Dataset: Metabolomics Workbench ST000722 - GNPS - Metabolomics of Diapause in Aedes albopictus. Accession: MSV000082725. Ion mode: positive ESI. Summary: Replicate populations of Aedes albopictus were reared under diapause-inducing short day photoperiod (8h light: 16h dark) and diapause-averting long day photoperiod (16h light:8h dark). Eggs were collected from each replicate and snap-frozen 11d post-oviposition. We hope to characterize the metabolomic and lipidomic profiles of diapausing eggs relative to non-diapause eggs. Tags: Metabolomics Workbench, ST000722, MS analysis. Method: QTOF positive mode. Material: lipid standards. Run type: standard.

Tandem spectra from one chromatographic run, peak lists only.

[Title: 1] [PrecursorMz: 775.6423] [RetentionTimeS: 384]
184.0729(18);
717.5857(100);
775.6382(17)
//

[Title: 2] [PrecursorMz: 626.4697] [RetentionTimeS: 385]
207.0323(1);
221.0848(1);
266.9994(2);
277.2148(2);
281.0493(6);
295.1023(1);
295.2258(3);
309.2392(3);
327.2494(3);
341.0149(3);
355.0690(19);
371.0999(3);
429.0880(6);
445.1209(4);
503.0893(1);
503.1107(2);
519.1365(6);
591.4465(1);
591.4958(1);
609.4829(1);
609.5092(5);
626.4729(100)
//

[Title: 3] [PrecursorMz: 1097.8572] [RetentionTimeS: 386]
556.5091(3);
680.4995(14);
739.5700(100);
740.5720(10);
1097.8544(62)
//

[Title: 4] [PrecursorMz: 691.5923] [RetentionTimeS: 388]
88.1130(6);
301.1411(30);
413.2642(100);
691.5942(49)
//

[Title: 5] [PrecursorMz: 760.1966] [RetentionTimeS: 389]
207.0318(2);
223.0630(5);
266.9986(5);
281.0514(8);
297.0822(3);
341.0175(9);
355.0698(39);
371.1006(44);
373.0806(2);
429.0862(16);
445.1189(17);
447.0990(1);
503.1086(1);
579.5315(1);
760.1993(100)
//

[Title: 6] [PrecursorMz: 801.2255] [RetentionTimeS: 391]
59.0630(14);
355.0573(1);
392.2707(1);
392.2931(1);
393.2959(2);
557.5016(1);
558.5035(1);
682.4947(2);
682.5171(3);
740.5902(1);
741.5759(5);
741.5938(2);
741.6281(3);
783.0120(1);
801.2236(100)
//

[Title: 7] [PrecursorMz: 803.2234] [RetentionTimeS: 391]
413.2635(100);
446.1964(2);
463.2136(2);
532.2307(2);
716.4634(10);
739.5717(7);
750.4609(2);
803.2225(39)
//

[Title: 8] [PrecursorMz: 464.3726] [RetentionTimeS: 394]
74.0980(39);
147.0641(2);
149.0240(4);
149.0318(3);
341.0100(2);
342.0194(2);
343.0117(6);
354.3724(5);
354.3842(4);
380.9326(1);
417.3297(7);
429.0836(2);
436.4414(5);
447.1150(9);
464.3736(100)
//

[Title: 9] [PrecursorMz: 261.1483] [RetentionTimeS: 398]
98.9729(85);
98.9780(14);
99.9811(43);
139.9994(100);
159.0011(58);
160.0060(37);
160.0337(27);
177.0667(39);
226.1429(33)
//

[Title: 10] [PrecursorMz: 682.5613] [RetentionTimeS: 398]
59.0627(1);
88.1121(16);
493.3968(2);
553.3162(2);
609.3842(1);
624.5568(1);
665.2092(1);
665.4506(4);
665.4811(6);
682.5590(100)
//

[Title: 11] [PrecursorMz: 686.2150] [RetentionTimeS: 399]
149.0226(43);
167.0333(8);
205.0817(11);
221.0815(7);
223.0636(8);
261.1499(6);
266.9956(15);
279.1591(39);
281.0486(23);
341.0132(14);
355.0676(64);
371.1010(45);
391.2817(100);
400.9902(7);
429.0859(26);
489.0671(10);
503.1073(9);
505.0817(6);
523.4592(9);
563.0720(6);
577.1217(7);
579.1050(5)
//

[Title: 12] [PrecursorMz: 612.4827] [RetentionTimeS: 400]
57.0727(3);
139.0389(10);
183.1379(18);
195.0999(12);
223.0897(9);
269.1045(4);
279.1598(13);
281.0428(3);
297.1801(3);
447.3788(3);
465.4016(7);
487.0686(3);
500.2233(8);
500.2489(4);
533.4495(7);
539.3837(11);
549.4485(47);
556.3043(3);
567.4557(22);
577.4282(9);
595.4596(14);
612.4808(100)
//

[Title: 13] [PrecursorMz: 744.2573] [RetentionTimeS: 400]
147.0603(4);
221.0883(6);
266.9925(6);
281.0511(19);
295.1000(9);
297.0804(4);
341.0180(22);
355.0688(37);
355.0898(3);
371.1011(39);
429.0840(70);
445.1145(15);
651.1383(4);
667.1738(28);
744.2554(100)
//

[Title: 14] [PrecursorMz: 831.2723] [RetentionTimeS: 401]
88.1152(39);
636.4432(5);
771.0444(22);
831.2620(100)
//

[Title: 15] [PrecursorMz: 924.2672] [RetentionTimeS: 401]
207.0311(3);
221.0837(5);
223.0626(8);
266.9979(11);
281.0505(23);
297.0816(9);
341.0172(26);
355.0685(64);
371.0999(77);
415.0343(5);
429.0866(69);
445.1183(57);
463.1268(2);
503.1060(15);
519.1365(14);
577.1227(4);
593.1536(3);
651.1418(6);
667.1720(3);
873.1925(3);
889.2281(47);
924.2637(100)
//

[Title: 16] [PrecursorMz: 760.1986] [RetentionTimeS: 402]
207.0315(4);
223.0633(11);
266.9990(12);
281.0510(17);
297.0821(6);
341.0178(21);
355.0696(73);
371.1005(89);
373.0794(3);
429.0882(35);
445.1192(38);
447.0982(3);
760.1978(100)
//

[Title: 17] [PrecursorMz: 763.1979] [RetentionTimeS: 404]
223.0626(3);
266.9997(3);
268.9956(2);
281.0511(4);
282.0510(3);
283.0504(3);
343.0152(2);
355.0693(14);
356.0708(18);
357.0677(18);
358.0704(12);
371.1023(13);
372.1016(23);
373.0993(22);
374.0992(17);
430.0883(5);
431.0863(5);
432.0888(5);
446.1160(3);
447.1147(4);
448.1186(5);
763.1969(100)
//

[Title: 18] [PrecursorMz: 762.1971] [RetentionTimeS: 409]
223.0630(5);
225.0608(2);
266.9983(4);
268.9964(2);
281.0500(8);
282.0515(3);
283.0481(4);
297.0821(2);
341.0179(2);
343.0155(2);
355.0698(18);
356.0703(10);
357.0679(17);
371.1011(22);
372.1015(12);
373.0993(22);
429.0868(5);
430.0883(3);
431.0864(7);
445.1189(2);
447.1157(4);
762.1979(100)
//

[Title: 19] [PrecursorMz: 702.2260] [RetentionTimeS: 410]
223.0643(4);
266.9986(7);
281.0518(7);
282.0502(4);
283.0499(5);
299.0765(4);
341.0158(8);
343.0140(4);
355.0706(23);
356.0738(11);
357.0647(20);
371.1000(16);
372.1011(10);
373.0977(19);
429.0851(6);
431.0771(7);
431.1006(3);
445.1195(6);
446.1206(7);
447.1175(19);
505.1152(3);
702.2274(100)
//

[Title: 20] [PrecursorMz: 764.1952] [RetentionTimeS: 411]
357.0659(4);
371.0977(3);
372.1015(3);
373.0994(6);
374.0977(3);
375.0989(2);
579.5311(100);
764.1927(54)
//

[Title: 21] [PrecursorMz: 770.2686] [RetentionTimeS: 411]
159.1180(2);
221.0792(4);
266.9908(2);
281.0472(3);
355.0681(38);
355.0959(2);
371.0951(2);
400.9832(3);
415.0264(3);
431.0738(2);
474.9962(1);
577.1027(7);
579.5190(7);
579.5628(1);
581.5182(5);
739.5533(1);
770.2617(100)
//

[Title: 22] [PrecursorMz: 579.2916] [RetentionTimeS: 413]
301.1401(100);
579.2914(21)
//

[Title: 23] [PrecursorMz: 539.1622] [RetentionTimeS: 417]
147.0671(4);
148.0676(3);
207.0316(2);
223.0878(3);
261.1082(2);
281.0515(11);
282.0531(19);
283.0491(19);
284.0498(18);
326.9758(2);
327.9608(4);
328.9626(6);
329.9617(4);
342.0120(2);
343.0149(3);
344.0170(6);
416.0275(2);
417.0314(4);
418.0348(11);
506.1035(25);
522.1346(19);
539.1607(100)
//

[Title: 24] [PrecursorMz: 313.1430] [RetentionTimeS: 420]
65.0402(5);
91.0561(61);
149.0232(100);
205.0868(26);
296.1972(6);
313.1430(66)
//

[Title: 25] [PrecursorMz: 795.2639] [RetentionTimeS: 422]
59.0626(5);
446.9915(3);
447.9992(11);
689.4379(7);
700.0925(28);
700.2289(10);
700.2645(100);
718.3181(14);
735.5027(7);
760.3653(9);
795.2577(24);
795.2754(56)
//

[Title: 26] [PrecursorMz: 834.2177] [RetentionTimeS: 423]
207.0304(1);
223.0627(3);
266.9975(3);
281.0499(7);
297.0828(2);
341.0177(8);
355.0683(26);
371.1003(30);
415.0401(1);
429.0848(14);
445.1183(18);
447.0961(2);
503.1071(2);
519.1385(2);
834.2164(100)
//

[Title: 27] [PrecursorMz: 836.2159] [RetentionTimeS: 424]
223.0616(2);
266.9982(2);
281.0500(3);
282.0519(2);
283.0489(2);
297.0812(1);
341.0161(3);
342.0212(2);
343.0154(2);
355.0691(10);
356.0696(5);
357.0667(7);
371.0998(11);
372.1005(6);
373.0982(9);
429.0843(4);
430.0866(2);
431.0859(5);
445.1174(5);
446.1203(4);
447.1153(7);
836.2151(100)
//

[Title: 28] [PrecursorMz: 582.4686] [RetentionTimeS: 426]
165.0910(40);
181.0483(5);
193.0842(11);
211.0963(21);
282.2677(3);
302.1497(3);
303.1455(5);
311.2630(5);
452.3674(3);
463.3778(74);
491.3833(3);
519.4706(5);
533.4846(7);
547.4272(3);
547.4515(3);
547.4740(8);
547.5020(3);
565.4564(5);
565.4779(6);
565.5130(4);
574.5289(3);
582.4731(100)
//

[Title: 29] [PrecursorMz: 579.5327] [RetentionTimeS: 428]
301.1400(100);
579.5331(86)
//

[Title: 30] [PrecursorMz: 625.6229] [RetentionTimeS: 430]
74.0964(27);
88.1171(5);
264.2677(29);
282.2754(13);
516.5043(14);
534.5081(10);
534.5310(68);
534.5628(3);
537.5128(5);
552.5317(23);
552.5516(7);
625.6215(100)
//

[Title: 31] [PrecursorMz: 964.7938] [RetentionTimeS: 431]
413.2623(20);
574.5145(100);
964.7926(48)
//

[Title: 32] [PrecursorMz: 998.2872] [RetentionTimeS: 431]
207.0313(3);
221.0837(5);
223.0627(7);
266.9985(8);
281.0504(23);
297.0818(7);
341.0173(21);
355.0689(46);
371.0999(64);
415.0363(6);
429.0871(51);
445.1187(53);
503.1061(37);
519.1376(14);
593.1558(4);
651.1431(3);
725.1611(4);
741.1904(4);
947.2161(4);
963.2481(48);
995.0987(3);
998.2845(100)
//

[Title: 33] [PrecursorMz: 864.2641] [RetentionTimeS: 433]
207.0376(1);
221.0815(1);
237.0804(6);
266.9893(1);
281.0506(6);
297.0797(2);
341.0216(7);
355.0701(28);
371.0999(18);
429.0871(11);
445.1204(11);
503.1077(6);
519.1469(2);
577.1262(2);
743.4492(2);
744.4542(1);
815.2131(13);
828.4287(2);
829.2102(1);
829.2316(2);
829.2590(2);
864.2672(100)
//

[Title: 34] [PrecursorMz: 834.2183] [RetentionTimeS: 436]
207.0318(2);
223.0628(6);
266.9987(6);
281.0509(14);
297.0812(5);
299.0602(1);
341.0176(16);
355.0695(41);
371.1009(54);
415.0371(2);
429.0876(26);
445.1195(36);
447.0963(4);
503.1049(4);
519.1371(5);
834.2181(100)
//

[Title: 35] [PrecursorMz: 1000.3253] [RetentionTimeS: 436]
281.0500(26);
282.0515(10);
341.0176(21);
342.0181(10);
343.0161(11);
355.0693(66);
356.0699(32);
357.0675(38);
371.1004(82);
372.1013(37);
373.0994(44);
429.0868(46);
430.0848(33);
431.0863(38);
445.1197(42);
446.1186(28);
447.1173(37);
503.1056(21);
504.1086(15);
505.1045(25);
521.1383(9);
965.2495(100)
//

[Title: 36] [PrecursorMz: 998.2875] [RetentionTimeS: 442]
221.0836(1);
223.0616(1);
266.9983(1);
281.0508(4);
297.0805(1);
341.0157(4);
355.0678(14);
371.0996(14);
415.0365(1);
429.0879(11);
445.1182(9);
503.1078(6);
519.1364(3);
577.1243(1);
593.1457(1);
593.1675(1);
651.1316(1);
667.1776(1);
720.5549(1);
741.2025(1);
963.2446(10);
998.2853(100)
//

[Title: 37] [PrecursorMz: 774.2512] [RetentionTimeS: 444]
223.0626(2);
266.9981(3);
281.0522(6);
297.0834(5);
341.0189(11);
355.0677(26);
371.1004(34);
415.0316(1);
429.0863(10);
445.1199(19);
503.1023(2);
519.1372(3);
774.2500(100)
//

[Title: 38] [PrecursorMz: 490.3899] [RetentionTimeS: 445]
83.0870(13);
100.1137(54);
161.0981(4);
391.2829(6);
490.3916(100)
//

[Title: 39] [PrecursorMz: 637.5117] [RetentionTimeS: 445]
59.0631(8);
421.3191(4);
637.5175(100)
//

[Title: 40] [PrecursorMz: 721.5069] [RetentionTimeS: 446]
579.5330(10);
580.5368(100)
//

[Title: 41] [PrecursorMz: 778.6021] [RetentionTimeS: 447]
59.0617(1);
221.0543(1);
224.0605(1);
237.0468(1);
281.0433(1);
283.2592(2);
283.2725(1);
311.2912(2);
343.9986(1);
355.0783(1);
358.0793(1);
445.1314(1);
473.3287(3);
579.5340(23);
720.5483(19);
720.6120(1);
743.5776(1);
743.6188(11);
761.5744(1);
761.6172(2);
761.6523(1);
778.6088(100)
//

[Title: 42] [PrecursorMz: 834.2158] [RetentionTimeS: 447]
147.0659(1);
207.0311(1);
223.0661(3);
266.9976(2);
281.0511(6);
297.0818(1);
341.0194(4);
355.0711(20);
371.1025(22);
429.0900(8);
445.1201(11);
447.0979(1);
503.1082(1);
519.1256(1);
519.1459(1);
727.1549(1);
774.4797(1);
834.2189(100)
//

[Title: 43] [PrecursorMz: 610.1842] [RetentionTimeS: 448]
73.0483(1);
147.0645(2);
221.0832(10);
266.9975(10);
281.0498(11);
326.9643(2);
355.0688(53);
371.1000(2);
400.9830(7);
415.0345(4);
489.0555(2);
577.1251(3);
610.1807(100)
//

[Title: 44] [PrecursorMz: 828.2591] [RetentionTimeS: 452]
207.0283(1);
221.0791(1);
281.0453(2);
341.0204(10);
355.0661(2);
355.0732(5);
415.0335(2);
429.0919(30);
579.5404(2);
651.1508(2);
725.5013(2);
765.5166(6);
768.5734(1);
768.6061(7);
784.5835(9);
785.5842(11);
785.6253(1);
786.5869(6);
828.2610(100)
//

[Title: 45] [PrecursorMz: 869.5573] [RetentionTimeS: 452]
601.5172(5);
725.5056(11);
784.5801(68);
869.5552(100)
//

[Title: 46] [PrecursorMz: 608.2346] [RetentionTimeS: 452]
222.8019(6);
222.9125(9);
227.1917(11);
327.0837(10);
328.0857(12);
383.1365(9);
384.1607(11);
439.2010(19);
440.1939(36);
440.2179(17);
495.2469(25);
495.2669(38);
496.2584(100);
496.2837(63);
551.3036(7);
551.3232(10);
552.3137(40);
552.3259(48);
552.3482(11);
552.3713(17);
591.5756(7);
606.4742(7)
//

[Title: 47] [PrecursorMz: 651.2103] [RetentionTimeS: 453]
59.0640(26);
651.2117(100)
//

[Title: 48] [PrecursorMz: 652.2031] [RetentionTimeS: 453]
59.0647(100)
//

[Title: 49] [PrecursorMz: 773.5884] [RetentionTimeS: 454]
111.0924(20);
184.0739(15);
579.5334(5);
601.5193(6);
685.4340(2);
686.4387(3);
725.5078(14);
762.5995(100);
763.5990(10)
//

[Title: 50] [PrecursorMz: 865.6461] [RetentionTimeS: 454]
184.0786(1);
203.1213(1);
203.1624(1);
222.1873(4);
304.2640(10);
579.5291(2);
663.4595(2);
685.4286(5);
725.5237(1);
745.4394(2);
745.4646(2);
763.6136(3);
764.5782(2);
764.6139(7);
778.5528(50);
778.6278(1);
780.4963(1);
784.5491(1);
784.5923(5);
785.6171(2);
805.4883(2);
865.6567(100)
//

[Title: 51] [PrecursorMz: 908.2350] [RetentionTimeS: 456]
147.0670(1);
207.0309(1);
223.0698(1);
267.0007(3);
281.0528(5);
297.0711(1);
341.0185(6);
355.0695(19);
371.1008(19);
429.0878(12);
429.1270(1);
445.1215(15);
503.1126(3);
519.1380(4);
563.0793(1);
593.1586(1);
663.4387(2);
725.5064(1);
783.3475(1);
785.5889(1);
813.3553(1);
908.2343(100)
//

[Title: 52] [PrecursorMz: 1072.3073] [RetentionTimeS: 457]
221.0840(4);
223.0635(3);
266.9991(5);
281.0514(15);
297.0819(5);
341.0177(14);
355.0695(40);
371.1006(46);
415.0358(4);
429.0877(34);
445.1191(40);
503.1062(21);
519.1373(9);
577.1244(7);
593.1542(2);
667.1688(2);
799.1808(3);
815.2123(3);
1021.2332(4);
1037.2672(40);
1068.8774(2);
1072.3016(100)
//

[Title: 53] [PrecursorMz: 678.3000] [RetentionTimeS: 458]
133.0863(8);
291.2344(59);
580.5158(48);
580.5428(100);
580.5696(16);
661.4251(26);
661.4473(77)
//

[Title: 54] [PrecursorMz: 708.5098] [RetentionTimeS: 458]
439.1958(2);
495.2678(9);
551.3291(12);
607.3870(16);
663.4470(38);
706.2596(1);
708.5069(100)
//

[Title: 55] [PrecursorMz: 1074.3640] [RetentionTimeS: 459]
281.0511(23);
282.0527(9);
341.0186(18);
342.0182(8);
343.0156(9);
355.0705(68);
356.0713(33);
357.0681(33);
371.1021(72);
372.1025(33);
373.0997(34);
429.0897(42);
430.0892(27);
431.0879(30);
445.1206(43);
446.1206(28);
447.1183(29);
503.1079(18);
504.1087(13);
505.1064(16);
521.1349(8);
1039.2693(100)
//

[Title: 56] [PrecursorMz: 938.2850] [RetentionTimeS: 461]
221.0892(2);
223.0603(1);
237.0780(3);
266.9984(2);
281.0490(4);
341.0161(5);
355.0700(17);
371.1021(13);
415.0334(2);
429.0867(16);
445.1196(8);
503.1091(2);
519.1363(1);
577.1198(1);
651.1516(1);
784.5687(1);
784.5979(1);
873.2004(1);
889.2354(10);
889.2944(1);
903.2548(3);
938.2773(100)
//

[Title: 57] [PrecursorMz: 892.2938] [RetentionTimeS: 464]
207.0310(1);
221.0846(2);
266.9998(2);
281.0515(7);
297.0809(1);
341.0194(5);
355.0708(27);
371.1018(14);
415.0355(2);
429.0890(10);
445.1225(9);
503.1082(6);
519.1474(2);
577.1328(2);
784.5890(2);
785.6005(2);
799.1794(2);
815.2153(15);
892.2947(100)
//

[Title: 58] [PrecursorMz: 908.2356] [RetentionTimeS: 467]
207.0318(1);
223.0625(4);
266.9986(5);
281.0508(12);
297.0817(5);
299.0613(1);
341.0175(13);
355.0695(34);
371.1007(42);
415.0355(2);
429.0880(21);
445.1190(31);
447.0972(1);
503.1056(5);
519.1371(6);
521.1155(2);
905.3367(1);
908.2352(100)
//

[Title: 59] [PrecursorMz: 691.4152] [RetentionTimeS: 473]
301.1403(29);
413.2641(100);
691.4156(26)
//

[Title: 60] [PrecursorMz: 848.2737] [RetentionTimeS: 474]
147.0662(1);
207.0277(1);
221.0843(1);
223.0630(1);
267.0007(3);
281.0489(4);
297.0807(3);
326.9727(1);
341.0157(8);
355.0694(25);
371.1002(26);
415.0338(1);
429.0898(11);
445.1199(18);
503.1086(2);
519.1371(4);
593.1394(1);
723.3375(1);
813.4646(1);
848.2692(100)
//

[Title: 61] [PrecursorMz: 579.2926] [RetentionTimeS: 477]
301.1402(100);
579.2900(20)
//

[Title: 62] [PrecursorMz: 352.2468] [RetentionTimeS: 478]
74.0976(100);
86.0965(3);
335.2786(11);
352.2487(39)
//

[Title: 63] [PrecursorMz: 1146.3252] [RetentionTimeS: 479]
221.0836(3);
223.0637(2);
266.9984(4);
281.0510(10);
297.0823(3);
341.0178(10);
355.0695(29);
371.1006(32);
415.0347(3);
429.0879(29);
445.1190(28);
503.1062(13);
519.1375(6);
577.1231(4);
651.1434(2);
741.1907(2);
873.1955(2);
889.2288(2);
1095.2584(4);
1111.2850(35);
1142.6576(2);
1146.3212(100)
//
